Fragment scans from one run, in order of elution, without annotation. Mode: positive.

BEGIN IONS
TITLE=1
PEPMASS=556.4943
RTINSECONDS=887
106.065 8
524.523 100
525.526 43
526.529 7
556.495 81
END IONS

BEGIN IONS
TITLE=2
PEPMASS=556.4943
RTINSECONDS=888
106.065 8
524.522 100
525.526 40
526.529 7
556.495 99
END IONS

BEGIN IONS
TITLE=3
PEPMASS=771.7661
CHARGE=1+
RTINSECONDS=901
264.270 30
265.274 9
292.302 72
293.305 20
310.312 9
487.490 12
752.765 9
753.761 20
754.761 11
771.769 100
END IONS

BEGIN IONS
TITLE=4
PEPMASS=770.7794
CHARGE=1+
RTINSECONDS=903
264.270 60
265.274 14
282.280 7
292.302 100
293.306 26
310.312 11
752.768 21
753.766 18
754.772 9
770.780 75
END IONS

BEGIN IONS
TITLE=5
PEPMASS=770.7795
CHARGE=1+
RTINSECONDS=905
264.271 73
265.273 17
280.302 9
282.282 9
292.302 100
293.304 20
310.313 12
752.769 21
753.772 17
770.779 80
END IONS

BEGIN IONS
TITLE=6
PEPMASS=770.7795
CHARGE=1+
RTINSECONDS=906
264.270 91
265.273 22
282.281 12
292.302 100
293.305 23
310.311 11
752.769 22
753.771 19
754.774 8
770.779 90
END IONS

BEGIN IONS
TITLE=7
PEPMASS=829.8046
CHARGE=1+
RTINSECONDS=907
523.476 33
524.479 15
525.482 3
569.546 5
570.551 100
571.555 48
572.558 10
797.780 4
811.794 6
812.798 5
END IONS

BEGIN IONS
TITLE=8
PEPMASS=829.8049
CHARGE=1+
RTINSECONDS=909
523.476 42
524.479 17
525.482 4
569.544 6
570.552 100
571.555 58
572.558 12
811.795 4
812.800 3
829.804 3
END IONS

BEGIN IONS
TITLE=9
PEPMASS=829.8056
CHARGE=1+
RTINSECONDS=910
523.476 41
524.479 17
525.482 3
569.544 6
570.552 100
571.555 54
572.557 12
811.795 3
812.799 2
829.804 4
END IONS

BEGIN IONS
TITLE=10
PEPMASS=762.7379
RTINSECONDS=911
264.269 3
520.512 100
521.515 39
522.519 9
534.528 4
744.763 3
746.780 40
747.782 22
748.785 6
762.738 5
END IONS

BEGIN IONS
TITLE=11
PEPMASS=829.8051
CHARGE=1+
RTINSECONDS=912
523.475 36
524.479 14
525.483 3
569.545 5
570.551 100
571.555 46
572.558 11
811.797 3
812.798 2
829.803 3
END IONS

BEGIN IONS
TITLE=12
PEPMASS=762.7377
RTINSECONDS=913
284.296 3
480.518 2
520.512 100
521.516 40
522.519 7
534.530 3
746.780 35
747.783 20
748.785 6
762.738 6
END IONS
